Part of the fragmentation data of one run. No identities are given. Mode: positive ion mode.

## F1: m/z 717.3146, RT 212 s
peak_mz|abundance
194.9812|2040
547.4698|1813
580.2665|10000
581.2717|4172
582.2725|1456
607.2582|1497
625.2712|1494
635.2493|2042
667.2792|2883
685.2921|1625

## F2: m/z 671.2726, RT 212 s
peak_mz|abundance
149.0699|2034
184.0496|1589
404.1884|2583
492.2096|2382
549.2097|2502
581.2391|3865
613.2640|4600
614.2725|2051
641.2617|10000
642.2639|2898

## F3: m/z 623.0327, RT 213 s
peak_mz|abundance
331.9435|1048
393.9617|2171
413.9702|1261
415.9637|823
455.9835|2650
475.9879|2010
477.9845|3715
540.0038|9932
558.0175|3159
623.0341|10000

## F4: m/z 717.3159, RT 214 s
peak_mz|abundance
184.0507|4741
194.9807|1936
547.4738|1506
580.2656|10000
581.2696|3750
625.2642|2634
635.2492|1580
667.2785|3491
668.2769|1450
685.2871|3035

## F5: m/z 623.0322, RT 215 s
peak_mz|abundance
351.9496|1045
393.9624|2228
415.9650|1098
455.9829|1738
475.9880|1779
477.9845|3757
540.0030|8543
541.0056|1027
558.0169|2991
623.0320|10000

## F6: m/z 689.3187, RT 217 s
peak_mz|abundance
184.0497|8940
458.1662|2886
521.4530|6470
533.2145|3176
565.2437|10000
566.2458|3240
593.2410|9434
594.2414|4651
625.2626|6631
626.2740|2878

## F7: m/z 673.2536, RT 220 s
peak_mz|abundance
109.0683|555
184.0504|10000
609.2702|805
613.2706|483
638.2722|636
641.2656|1614
641.2934|1270
642.2800|592
659.3078|477
671.3027|1254

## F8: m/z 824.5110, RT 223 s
peak_mz|abundance
124.9704|231
184.0503|10000
185.0530|694
419.1915|169
489.2501|318
499.2811|136
521.2242|172
543.2892|160
619.3105|123
822.4423|204

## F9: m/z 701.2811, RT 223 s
peak_mz|abundance
184.0501|10000
556.2604|457
598.2756|479
599.2839|478
625.2659|558
667.2775|1217
668.2781|568
670.2709|529
699.2999|455
701.2825|856

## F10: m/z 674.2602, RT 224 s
peak_mz|abundance
469.1815|285
513.1735|1120
514.1770|512
557.2388|464
595.2540|455
600.2205|605
615.2451|10000
616.2480|5278
617.2458|3123
618.2469|797

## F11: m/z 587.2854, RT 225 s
peak_mz|abundance
346.1821|10000
347.1807|1678
390.1749|4451
482.2039|1537
483.2107|3037
511.2091|2031
543.2377|2451
543.2944|2939
544.2348|1371
545.2179|1450

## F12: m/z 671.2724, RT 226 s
peak_mz|abundance
555.2224|1292
585.2736|1124
595.2545|1932
615.2454|7236
616.2485|2137
627.2511|946
628.2507|3293
629.2598|10000
630.2640|4263
671.2731|4707

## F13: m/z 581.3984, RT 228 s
peak_mz|abundance
109.0679|10000
119.0545|3379
145.0737|3306
147.0523|3486
149.0678|3867
157.0735|4619
173.1076|3394
183.0950|3945
197.1089|3599
215.1251|3254

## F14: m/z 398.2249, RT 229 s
peak_mz|abundance
148.9957|10000
149.9990|645
240.0830|4600
252.0493|1865
266.0638|1769
267.0735|1819
268.0817|2400
269.0914|705
369.1844|1080
398.2248|3071

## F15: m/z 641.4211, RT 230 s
peak_mz|abundance
109.0679|10000
119.0546|3164
133.0722|2593
147.0527|3135
149.0681|5244
157.0755|2727
159.0542|2563
215.1225|4253
221.1127|2883
251.1606|2849

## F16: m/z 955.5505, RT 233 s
peak_mz|abundance
555.1843|4431
572.1898|4197
573.1935|3694
627.2096|8506
628.2119|3518
645.2196|10000
646.2231|5679
647.2236|2412
677.2480|5068
678.2501|2097

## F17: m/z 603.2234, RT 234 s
peak_mz|abundance
498.2024|6816
499.2048|7808
500.2106|2644
527.2032|10000
528.2100|3052
531.2416|2756
547.2338|2217
559.2284|2371
591.2612|4375
603.2216|8149

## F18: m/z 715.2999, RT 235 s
peak_mz|abundance
194.9823|4497
581.2401|3938
596.2596|5806
597.2662|3850
641.2606|1989
651.2814|2245
655.2805|2404
683.2988|8164
684.3083|4536
715.2985|10000

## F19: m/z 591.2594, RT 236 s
peak_mz|abundance
460.2205|848
461.2265|625
487.2452|845
505.2206|586
531.2363|1304
532.2423|1036
533.2521|6313
534.2557|1864
589.2444|3425
591.2595|10000

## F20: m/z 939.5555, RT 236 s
peak_mz|abundance
556.1934|4895
557.1959|2615
558.1960|1423
574.2044|728
629.2242|10000
630.2280|5186
631.2259|2231
632.2318|586
661.2518|669
939.5542|503

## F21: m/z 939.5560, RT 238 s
peak_mz|abundance
556.1946|5659
557.1955|2688
558.1984|1865
629.2255|10000
630.2287|5957
631.2287|2781
632.2313|616
661.2525|1122
662.2570|652
939.5533|650

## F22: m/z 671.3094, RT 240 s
peak_mz|abundance
510.2242|3909
511.2243|2482
553.2465|4106
554.2467|5503
567.2902|2321
581.2412|3015
613.2651|10000
614.2665|5884
669.2864|2612
671.3130|5747

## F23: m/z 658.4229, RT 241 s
peak_mz|abundance
109.0685|10000
135.0513|2891
149.0688|4067
157.0745|2751
159.0546|3206
161.0700|2744
171.0913|3372
213.1067|2932
613.2990|3047
615.2816|2720

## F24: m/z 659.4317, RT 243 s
peak_mz|abundance
511.2652|3289
537.2470|6929
538.2525|4714
581.2748|5044
597.2704|7827
598.2750|5171
613.3019|10000
614.3055|4368
625.2662|6685
626.2692|3252

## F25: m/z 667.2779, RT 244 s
peak_mz|abundance
495.2346|1301
522.2602|1093
523.2683|1790
550.2538|2664
551.2596|1116
564.2709|955
582.2810|10000
583.2855|2991
609.2720|2764
651.2844|1273

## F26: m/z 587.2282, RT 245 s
peak_mz|abundance
455.2162|795
481.1961|654
483.2114|2032
484.2197|1389
511.2093|1985
512.2147|748
527.2042|1398
528.2076|720
543.2339|1873
587.2280|10000

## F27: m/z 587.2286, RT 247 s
peak_mz|abundance
455.2194|877
456.2280|685
481.2013|662
482.2079|988
483.2127|2018
500.2182|683
511.2107|2107
527.2042|807
543.2358|1613
587.2272|10000

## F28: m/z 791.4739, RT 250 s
peak_mz|abundance
86.0604|146
146.9536|156
184.0498|3127
185.0538|170
194.9824|254
311.2464|142
489.2400|167
613.4185|542
737.4147|218
791.4734|10000

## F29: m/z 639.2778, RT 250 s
peak_mz|abundance
479.2408|2519
535.2628|1467
551.2604|3387
552.2655|3066
565.2389|1891
566.2861|10000
567.2849|2370
579.2938|4777
580.2634|1924
580.2991|3224

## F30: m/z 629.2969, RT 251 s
peak_mz|abundance
509.2485|1771
510.2574|1798
511.2664|2112
537.2462|7798
538.2495|3264
569.2744|9419
570.2792|2935
597.2715|5796
598.2735|2446
629.2962|10000

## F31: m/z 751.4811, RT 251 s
peak_mz|abundance
86.0588|401
124.9691|322
146.9541|1521
184.0499|10000
547.4725|345
548.4656|278
569.4558|1004
693.4433|531
748.3130|357
749.5422|596

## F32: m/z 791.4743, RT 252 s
peak_mz|abundance
184.0497|1968
305.1964|253
467.2651|163
489.2422|2864
490.2433|602
491.2455|176
543.2905|905
544.2892|412
613.4164|176
791.4744|10000

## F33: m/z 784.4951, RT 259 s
peak_mz|abundance
117.0381|386
131.0548|424
133.0696|397
145.0717|382
184.0502|10000
328.2509|619
359.2450|1489
360.2501|446
643.4739|2590
644.4808|928

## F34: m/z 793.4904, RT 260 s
peak_mz|abundance
184.0492|1115
194.9814|382
307.2160|210
489.2454|348
491.2584|1573
492.2602|410
543.2859|624
544.2912|331
791.4805|260
793.4908|10000

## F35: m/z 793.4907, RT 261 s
peak_mz|abundance
135.0863|106
184.0503|431
243.0656|167
307.2112|137
469.2714|99
491.2570|2153
492.2620|669
543.2914|962
544.2969|253
793.4894|10000

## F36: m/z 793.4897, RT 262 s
peak_mz|abundance
184.0507|579
243.0661|146
489.2408|274
491.2575|2142
492.2618|617
543.2886|939
544.2922|296
545.3047|289
791.4801|176
793.4908|10000

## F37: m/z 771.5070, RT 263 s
peak_mz|abundance
133.0740|457
146.9533|1098
184.0509|10000
307.2127|1539
309.2216|370
567.4355|740
589.4224|2717
590.4227|925
713.4177|781
769.4857|438

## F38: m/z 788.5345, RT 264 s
peak_mz|abundance
121.0328|453
124.0551|484
135.0867|545
143.0592|564
184.0490|10000
194.9807|992
199.1080|557
213.1477|423
405.2231|992
491.2564|453

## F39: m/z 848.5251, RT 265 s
peak_mz|abundance
86.0593|794
146.9543|3723
487.2139|854
643.4748|1263
665.4548|10000
666.4577|4116
667.4614|1198
789.4502|4041
790.4534|2318
848.5271|3667

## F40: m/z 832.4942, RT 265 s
peak_mz|abundance
120.9345|2151
163.9832|5117
184.0500|10000
185.0534|2322
669.4890|1285
691.4722|6792
692.4761|4170
789.4487|2257
790.4558|1241
832.4936|2856

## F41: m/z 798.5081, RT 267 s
peak_mz|abundance
146.9544|7539
184.0500|5669
593.4550|2240
615.4374|10000
616.4417|3916
739.4304|4241
740.4352|2408
795.5073|2522
796.5085|1450
798.5103|3569

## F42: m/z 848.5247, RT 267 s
peak_mz|abundance
86.0593|714
146.9533|4182
643.4755|920
644.4867|686
665.4548|10000
666.4594|4282
667.4601|851
789.4556|4109
790.4575|1234
848.5250|3455

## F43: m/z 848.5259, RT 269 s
peak_mz|abundance
146.9542|5229
184.0502|1392
487.2203|989
643.4705|882
665.4563|10000
666.4591|3958
667.4636|1083
789.4471|4006
790.4541|2318
848.5212|2954

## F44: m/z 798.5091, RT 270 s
peak_mz|abundance
146.9542|1208
184.0500|10000
493.2762|811
593.4526|382
615.4370|1821
616.4390|821
739.4334|832
795.5070|4077
796.5113|2646
798.5116|839

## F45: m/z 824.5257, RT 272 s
peak_mz|abundance
146.9539|5195
184.0499|10000
619.4732|1737
641.4529|6489
642.4567|3354
643.4570|828
765.4528|3477
766.4563|1307
821.5968|661
824.5228|3701

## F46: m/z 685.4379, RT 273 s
peak_mz|abundance
167.0298|1178
223.0398|1370
284.9955|1274
299.0472|1146
355.0590|5376
356.0601|1562
357.0567|1210
359.0178|3342
371.0915|1403
685.4380|10000

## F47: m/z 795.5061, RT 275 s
peak_mz|abundance
146.9531|1667
184.0499|2233
194.9819|518
199.1135|399
493.2723|2406
494.2771|1075
543.2953|985
615.4363|2075
739.4319|649
795.5054|10000

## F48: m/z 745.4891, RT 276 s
peak_mz|abundance
146.9533|366
184.0509|973
311.2469|148
491.2588|2125
492.2602|757
495.2864|1010
496.2890|207
565.4195|607
689.4135|360
745.4881|10000

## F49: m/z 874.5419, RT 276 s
peak_mz|abundance
86.0586|560
146.9546|3909
669.4861|1337
691.4722|10000
692.4736|4395
693.4766|1422
815.4665|4219
816.4698|2009
817.4745|570
874.5414|3083

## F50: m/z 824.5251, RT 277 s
peak_mz|abundance
146.9544|5288
184.0499|10000
185.0516|995
619.4753|903
641.4539|7588
642.4579|3425
643.4608|952
765.4496|3750
766.4549|1566
824.5256|2773

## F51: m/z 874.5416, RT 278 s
peak_mz|abundance
86.0591|549
146.9525|4399
513.2306|872
669.4867|592
691.4751|10000
692.4762|5723
693.4762|531
815.4592|3801
816.4726|1775
874.5410|3936

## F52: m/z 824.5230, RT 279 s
peak_mz|abundance
146.9537|1641
164.9648|591
184.0497|10000
335.2505|568
619.4734|753
641.4561|3254
642.4563|2091
765.4494|1520
766.4518|988
824.5261|1753

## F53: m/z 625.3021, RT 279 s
peak_mz|abundance
463.2097|1855
491.2045|2954
551.2621|7544
552.2668|3184
578.2517|3994
579.2535|1365
593.2736|1560
622.0287|7168
623.0317|2208
625.3019|10000

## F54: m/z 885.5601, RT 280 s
peak_mz|abundance
184.0442|688
311.2440|1733
547.4683|576
607.2545|635
609.2678|2264
631.3323|979
657.3433|546
885.5591|10000

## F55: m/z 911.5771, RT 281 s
peak_mz|abundance
146.9552|105
311.2509|277
312.2455|129
495.2871|126
548.4750|117
657.3464|1310
658.3474|423
749.5251|188
824.5237|101
911.5773|10000

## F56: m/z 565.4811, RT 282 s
peak_mz|abundance
121.0712|842
135.0876|930
149.1067|746
151.1205|606
237.2048|625
282.2618|992
311.2461|10000
312.2497|1331
313.2520|687
547.4741|1276

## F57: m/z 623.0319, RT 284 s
peak_mz|abundance
393.9625|2720
413.9668|1722
415.9668|1540
455.9795|2181
475.9873|2404
477.9838|3062
540.0054|10000
541.0095|1451
558.0169|3537
623.0297|9843

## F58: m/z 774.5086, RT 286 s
peak_mz|abundance
146.9536|2981
184.0497|10000
311.2455|4224
312.2458|911
569.4597|1670
591.4425|3582
592.4415|1689
715.4343|2257
716.4323|975
774.5096|1707

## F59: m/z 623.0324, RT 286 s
peak_mz|abundance
289.9318|1237
331.9404|1676
351.9488|1044
393.9621|2494
475.9880|2215
477.9840|2776
540.0053|9692
541.0060|1247
558.0192|3663
623.0326|10000

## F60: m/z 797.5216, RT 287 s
peak_mz|abundance
146.9540|156
184.0506|2080
311.2470|260
312.2565|158
495.2906|2240
496.2909|607
497.2922|193
543.2855|970
544.2934|386
797.5205|10000

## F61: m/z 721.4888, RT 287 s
peak_mz|abundance
184.0490|3931
493.2708|2178
494.2702|1532
495.2651|3525
496.2668|1382
551.3270|2900
552.3298|1708
607.3868|2239
663.4604|1918
721.4911|10000

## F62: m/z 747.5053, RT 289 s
peak_mz|abundance
124.9680|351
146.9564|332
184.0501|10000
493.2758|1504
494.2783|606
495.2878|951
496.2922|338
565.4305|442
745.6048|277
747.5052|7725

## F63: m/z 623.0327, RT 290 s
peak_mz|abundance
393.9628|1987
413.9700|1728
415.9660|2283
455.9817|1759
475.9886|3750
477.9836|3942
540.0016|10000
541.0085|1483
558.0123|2992
623.0315|8235

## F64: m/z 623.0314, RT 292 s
peak_mz|abundance
331.9380|1384
393.9611|2180
415.9649|1350
455.9854|1450
475.9850|1773
477.9849|3458
540.0031|10000
541.0032|1380
558.0124|2009
623.0316|8944

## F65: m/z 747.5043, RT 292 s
peak_mz|abundance
86.0577|540
124.9709|386
146.9517|384
184.0500|10000
493.2698|1599
494.2764|553
495.2869|1484
565.4231|1046
689.4131|645
747.5042|7764

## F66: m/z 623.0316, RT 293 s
peak_mz|abundance
331.9405|1223
393.9608|2568
413.9699|1378
415.9706|1187
455.9765|1386
475.9910|3184
477.9840|3271
540.0046|10000
558.0139|4502
623.0317|9158

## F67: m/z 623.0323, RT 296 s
peak_mz|abundance
287.9328|1534
351.9481|1241
393.9635|1442
415.9624|1762
455.9864|1215
475.9865|1463
477.9872|3822
540.0005|8607
558.0097|3013
623.0302|10000

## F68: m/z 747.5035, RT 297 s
peak_mz|abundance
124.9671|293
184.0503|8955
301.0533|441
313.2625|490
491.2571|3977
492.2607|420
497.3153|801
498.3059|296
565.4234|737
747.5052|10000

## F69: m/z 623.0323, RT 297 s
peak_mz|abundance
331.9452|1483
393.9606|1931
413.9696|1585
415.9630|1505
475.9947|2224
477.9813|3819
540.0029|10000
541.0072|1675
558.0157|2792
623.0316|9798

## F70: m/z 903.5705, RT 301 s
peak_mz|abundance
503.2406|1644
537.2473|2334
538.2509|3320
565.2433|3579
581.2750|1724
607.2469|1354
625.2667|10000
626.2691|2498
885.5573|2461
903.5677|4414

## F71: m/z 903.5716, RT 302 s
peak_mz|abundance
537.2485|1498
538.2546|4009
565.2402|3518
566.2503|1980
607.2554|1802
625.2654|10000
626.2701|3145
885.5590|1554
886.5624|1941
903.5711|7441

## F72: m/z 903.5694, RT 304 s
peak_mz|abundance
537.2454|1952
538.2516|3982
539.2573|1847
565.2438|3701
607.2545|1829
625.2659|10000
626.2702|3638
885.5579|2230
886.5599|1614
903.5720|8086

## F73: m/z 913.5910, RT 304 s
peak_mz|abundance
124.0565|251
313.2572|240
591.2568|371
609.2689|268
657.3508|1073
658.3585|278
659.3679|341
751.5386|418
911.5934|289
913.5943|10000

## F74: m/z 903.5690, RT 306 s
peak_mz|abundance
537.2480|1771
538.2539|3516
565.2423|3887
566.2448|1564
581.2743|1410
607.2527|1873
625.2661|10000
626.2684|3232
885.5576|2206
903.5685|6953

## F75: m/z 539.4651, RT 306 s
peak_mz|abundance
109.0696|1058
121.0699|756
135.0873|796
211.1841|902
237.2000|746
285.2285|8618
286.2336|2177
311.2457|10000
312.2479|2388
521.4523|1055

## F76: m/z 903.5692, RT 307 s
peak_mz|abundance
503.2411|1511
537.2488|2024
538.2537|4319
565.2439|4067
566.2479|1902
607.2546|2109
625.2665|10000
626.2689|3960
885.5573|2147
903.5692|6235

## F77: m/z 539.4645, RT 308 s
peak_mz|abundance
123.0119|1113
135.0910|1289
211.1873|1437
219.1946|1057
282.2672|1768
285.2283|9175
286.2316|1676
311.2438|10000
312.2513|1704
522.4628|1381

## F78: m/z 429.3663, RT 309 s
peak_mz|abundance
137.0662|671
149.0688|1265
163.0857|1718
165.0654|10000
166.0685|1049
177.0671|1758
191.0840|1635
205.1004|1465
219.1181|825
429.3665|849

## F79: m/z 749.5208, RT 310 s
peak_mz|abundance
146.9552|161
184.0500|714
237.2021|95
311.2454|241
473.3079|101
495.2876|2661
496.2907|757
497.2994|105
567.4431|129
749.5205|10000

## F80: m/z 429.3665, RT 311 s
peak_mz|abundance
135.0528|876
137.0679|937
149.0687|1505
163.0869|1914
165.0656|10000
166.0688|1044
177.0671|2220
191.0843|1642
205.1009|1783
219.1171|935

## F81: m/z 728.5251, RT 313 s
peak_mz|abundance
86.0607|180
124.9695|398
184.0499|10000
185.0509|353
309.2289|321
313.2612|613
547.4696|203
685.4352|1705
686.4381|1006
728.5275|461

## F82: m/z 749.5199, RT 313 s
peak_mz|abundance
146.9536|2313
184.0513|2457
493.2738|1615
495.2911|663
497.3054|914
545.4575|560
567.4360|1300
691.4389|897
692.4338|640
749.5242|10000

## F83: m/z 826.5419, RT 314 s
peak_mz|abundance
86.0590|2571
146.9540|7451
184.0499|4358
337.2638|1602
621.4890|2159
643.4727|10000
644.4747|6431
767.4703|6055
768.4738|3809
826.5421|5718

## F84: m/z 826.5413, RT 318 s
peak_mz|abundance
86.0596|1952
146.9542|8438
184.0503|3213
621.4955|1141
643.4687|10000
644.4700|4717
645.4784|1316
767.4606|4136
768.4714|2323
826.5419|5620

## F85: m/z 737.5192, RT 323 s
peak_mz|abundance
194.9814|1395
198.9520|1097
219.1931|536
311.2494|363
483.2834|1103
495.2906|1685
496.2878|363
547.4683|573
735.4280|359
737.5174|10000

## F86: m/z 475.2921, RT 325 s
peak_mz|abundance
123.0092|608
251.0303|10000
252.0329|1301
269.0441|511
307.0982|7178
308.1009|2227
363.1638|4824
364.1677|1064
473.3421|1271
475.2907|608

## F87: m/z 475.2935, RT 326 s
peak_mz|abundance
111.0488|446
251.0302|8960
252.0340|1241
269.0422|485
307.0961|10000
308.0987|2896
325.1013|495
363.1612|6226
364.1650|1791
473.3324|1138

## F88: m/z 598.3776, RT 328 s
peak_mz|abundance
122.0661|1523
124.0562|10000
125.0610|1365
175.1241|584
181.0605|842
275.1482|599
295.1290|1061
351.1711|660
595.3573|591
596.3781|698

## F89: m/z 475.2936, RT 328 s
peak_mz|abundance
209.0587|323
251.0301|10000
252.0357|2039
307.0974|9556
308.0990|1573
309.1050|395
363.1622|6323
364.1686|1331
419.2294|480
473.3464|551

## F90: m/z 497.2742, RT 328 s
peak_mz|abundance
137.0258|819
181.0601|572
197.0545|742
223.0808|593
239.1071|515
253.1293|678
295.1409|1038
441.2078|3799
442.2163|1625
497.2737|10000

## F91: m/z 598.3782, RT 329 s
peak_mz|abundance
107.0542|695
122.0658|2335
124.0564|10000
125.0572|1105
159.0914|556
307.0980|556
329.1607|605
363.1633|1848
364.1591|827
595.3871|764

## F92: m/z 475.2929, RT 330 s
peak_mz|abundance
251.0297|10000
252.0341|2175
253.0381|716
307.0976|9087
308.1003|2759
309.1105|533
325.1095|698
363.1618|7002
364.1652|1290
473.3436|1135

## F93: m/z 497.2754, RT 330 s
peak_mz|abundance
153.0248|649
179.0430|777
179.0832|609
181.0589|1578
197.0546|729
235.1118|809
251.1090|649
309.1155|1218
441.2132|3799
497.2751|10000

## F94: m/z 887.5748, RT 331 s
peak_mz|abundance
531.2386|1381
549.2501|1016
591.2603|10000
592.2625|4099
593.2630|1259
608.2650|1821
609.2686|5327
610.2724|1504
869.5678|1086
887.5729|1078

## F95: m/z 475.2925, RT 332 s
peak_mz|abundance
147.0883|525
251.0302|9233
252.0310|1221
307.0967|10000
308.0984|1576
363.1602|6167
364.1683|2449
473.3470|788

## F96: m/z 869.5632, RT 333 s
peak_mz|abundance
146.9534|764
184.0514|685
197.0547|522
591.2642|7041
592.2629|2708
867.4654|514
869.5634|10000

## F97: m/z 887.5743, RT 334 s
peak_mz|abundance
531.2354|1223
549.2461|1102
559.2319|1025
591.2593|10000
592.2639|3789
608.2625|1492
609.2701|5098
610.2731|1742
869.5660|872
887.5735|1697

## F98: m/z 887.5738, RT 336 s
peak_mz|abundance
531.2363|1355
549.2458|1027
559.2313|1192
591.2594|10000
592.2624|3926
593.2670|836
608.2625|1465
609.2701|4673
610.2740|1844
887.5736|1743

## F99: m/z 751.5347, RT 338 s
peak_mz|abundance
146.9530|598
184.0505|1311
495.2894|1600
496.2850|320
497.3072|938
498.3072|263
545.4572|364
567.4393|554
691.4317|321
751.5357|10000

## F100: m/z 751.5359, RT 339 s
peak_mz|abundance
146.9556|394
184.0493|1008
495.2878|1703
496.2946|414
497.3074|963
498.3062|347
567.4326|350
568.4427|177
691.4367|178
751.5366|10000

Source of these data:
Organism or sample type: Pseudo-nitzschia multistriata
Mass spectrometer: impact HD
Material: cells (endometabolome)
Project: Pseudo-nitzschia multistriata
